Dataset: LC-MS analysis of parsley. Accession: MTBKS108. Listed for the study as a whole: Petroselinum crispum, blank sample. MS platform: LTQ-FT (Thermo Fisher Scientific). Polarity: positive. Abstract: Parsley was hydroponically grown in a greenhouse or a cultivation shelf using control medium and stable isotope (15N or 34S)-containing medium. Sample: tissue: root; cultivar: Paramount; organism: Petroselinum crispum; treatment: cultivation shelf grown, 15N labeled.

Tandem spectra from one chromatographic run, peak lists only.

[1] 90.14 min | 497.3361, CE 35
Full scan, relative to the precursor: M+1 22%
	185.0590, 329
	478.5856, 65
	479.4843, 1000

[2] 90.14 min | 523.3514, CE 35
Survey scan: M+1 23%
	185.0296, 1000
	505.4148, 701

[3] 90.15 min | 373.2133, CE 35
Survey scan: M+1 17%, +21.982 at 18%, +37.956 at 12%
	142.9465, 138
	185.0011, 1000

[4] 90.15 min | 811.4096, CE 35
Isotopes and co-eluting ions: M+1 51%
	497.4920, 155
	498.4986, 200
	499.4916, 45
	515.4298, 45
	645.2902, 123
	662.7553, 47
	663.4748, 189
	717.6274, 87
	735.6234, 47
	775.6754, 46
	792.5258, 236
	793.4756, 1000

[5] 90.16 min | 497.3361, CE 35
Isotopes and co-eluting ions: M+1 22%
	185.0571, 438
	479.4826, 1000
	480.5147, 559

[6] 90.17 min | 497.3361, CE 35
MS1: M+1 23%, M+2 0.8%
	184.9815, 347
	479.4665, 1000

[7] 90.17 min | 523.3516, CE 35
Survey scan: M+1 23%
	185.0561, 1000
	504.7569, 61
	505.5045, 658

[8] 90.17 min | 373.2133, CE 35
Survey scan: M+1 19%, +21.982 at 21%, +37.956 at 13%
	143.0189, 130
	184.9948, 1000

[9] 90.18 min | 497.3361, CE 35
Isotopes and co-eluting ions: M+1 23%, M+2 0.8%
	185.0325, 418
	479.4651, 1000
	480.4741, 539

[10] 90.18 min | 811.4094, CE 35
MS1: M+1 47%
	483.5847, 49
	497.4866, 149
	498.4755, 197
	499.5671, 88
	644.9631, 68
	645.6057, 118
	662.6960, 72
	663.5084, 225
	717.5446, 96
	735.4939, 45
	775.6510, 41
	792.6580, 365
	793.4609, 1000

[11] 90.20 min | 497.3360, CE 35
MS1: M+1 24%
	185.1342, 359
	479.4844, 1000

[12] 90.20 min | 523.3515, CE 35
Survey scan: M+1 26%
	184.3400, 66
	185.0302, 1000
	505.4422, 766

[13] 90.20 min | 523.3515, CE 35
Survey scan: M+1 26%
	185.0415, 1000
	186.0550, 69
	505.4766, 579
	506.4679, 232

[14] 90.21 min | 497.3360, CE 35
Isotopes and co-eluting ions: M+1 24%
	185.0620, 474
	186.1187, 45
	479.4635, 1000
	480.4434, 579

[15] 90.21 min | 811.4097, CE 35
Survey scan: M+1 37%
	420.3862, 41
	483.4573, 48
	497.4852, 139
	498.4733, 218
	499.5963, 56
	559.5760, 41
	645.5164, 119
	663.3450, 169
	717.0564, 44
	717.6787, 100
	775.4019, 41
	792.5801, 251
	793.4407, 1000

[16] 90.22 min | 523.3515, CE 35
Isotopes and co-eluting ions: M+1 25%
	185.0239, 1000
	505.4577, 682

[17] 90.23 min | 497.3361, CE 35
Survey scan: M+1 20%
	184.9774, 332
	479.4847, 1000

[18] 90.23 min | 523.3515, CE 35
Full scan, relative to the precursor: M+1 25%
	185.0227, 1000
	186.1394, 76
	505.4659, 520
	506.4770, 307

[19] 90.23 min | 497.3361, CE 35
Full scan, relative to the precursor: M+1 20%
	185.0318, 500
	479.4743, 1000
	480.4508, 650

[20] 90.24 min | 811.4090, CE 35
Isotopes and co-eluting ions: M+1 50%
	313.3912, 51
	497.5686, 241
	498.4984, 306
	499.5165, 69
	515.4889, 43
	645.3244, 147
	662.7304, 93
	663.4743, 162
	681.3588, 62
	717.4576, 113
	735.5306, 74
	775.3389, 53
	792.5501, 239
	793.4653, 1000

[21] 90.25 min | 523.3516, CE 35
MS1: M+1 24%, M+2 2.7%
	184.9755, 1000
	505.4487, 720

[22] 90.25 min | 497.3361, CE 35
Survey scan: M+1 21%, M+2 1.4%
	185.0298, 314
	479.4185, 1000

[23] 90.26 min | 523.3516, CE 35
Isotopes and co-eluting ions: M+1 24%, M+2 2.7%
	185.0204, 1000
	186.1204, 48
	505.5026, 625
	506.4794, 180

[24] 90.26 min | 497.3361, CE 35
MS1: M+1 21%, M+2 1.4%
	185.0503, 403
	479.4392, 1000
	480.4831, 468

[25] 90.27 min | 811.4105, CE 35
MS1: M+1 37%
	313.3523, 44
	419.4932, 55
	420.4996, 58
	497.5699, 207
	498.4838, 417
	499.5051, 62
	645.5345, 152
	663.3978, 225
	681.4719, 48
	717.6335, 105
	749.6042, 40
	775.4481, 41
	792.4830, 203
	793.5196, 1000

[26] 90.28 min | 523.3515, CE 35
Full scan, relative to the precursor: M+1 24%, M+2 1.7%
	184.9862, 1000
	505.4334, 665

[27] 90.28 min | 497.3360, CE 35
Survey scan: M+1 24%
	185.1243, 283
	479.4197, 1000

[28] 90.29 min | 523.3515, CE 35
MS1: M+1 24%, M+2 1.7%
	185.0603, 1000
	186.0479, 70
	505.4454, 533
	506.4780, 258

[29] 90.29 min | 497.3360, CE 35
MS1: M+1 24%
	185.0501, 430
	479.4409, 1000
	480.4647, 518

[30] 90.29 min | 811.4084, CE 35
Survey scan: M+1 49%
	313.3371, 52
	420.4100, 47
	497.4771, 282
	498.4879, 418
	499.4987, 109
	613.4575, 48
	645.4955, 76
	662.8768, 60
	663.5898, 158
	681.2203, 49
	717.4371, 86
	735.5530, 47
	749.5758, 43
	775.5914, 48
	792.5056, 165
	793.4382, 1000

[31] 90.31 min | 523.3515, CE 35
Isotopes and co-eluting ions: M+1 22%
	185.0857, 1000
	505.3974, 693

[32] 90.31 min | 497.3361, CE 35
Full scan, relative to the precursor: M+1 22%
	185.0031, 315
	479.4188, 1000

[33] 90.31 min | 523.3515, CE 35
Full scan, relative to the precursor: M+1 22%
	185.0370, 1000
	186.1330, 85
	505.5440, 573
	506.5329, 293

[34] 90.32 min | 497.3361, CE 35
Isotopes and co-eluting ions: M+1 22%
	185.1230, 506
	186.0925, 47
	479.4738, 1000
	480.4767, 751

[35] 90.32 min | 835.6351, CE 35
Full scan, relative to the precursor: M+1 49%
	419.3430, 107
	497.4542, 1000

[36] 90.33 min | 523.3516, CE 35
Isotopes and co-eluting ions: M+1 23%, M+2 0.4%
	184.1786, 41
	185.1211, 1000
	505.4297, 773

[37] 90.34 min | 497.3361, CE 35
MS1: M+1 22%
	185.0629, 299
	479.4425, 1000

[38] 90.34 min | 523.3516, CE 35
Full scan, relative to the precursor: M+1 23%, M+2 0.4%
	185.0287, 1000
	186.0964, 64
	505.4931, 609
	506.4672, 277

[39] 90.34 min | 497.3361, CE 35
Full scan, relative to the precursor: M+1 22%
	185.0344, 398
	479.5315, 1000
	480.5020, 317

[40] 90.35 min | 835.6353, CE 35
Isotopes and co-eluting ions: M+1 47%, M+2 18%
	419.3858, 106
	497.4068, 1000
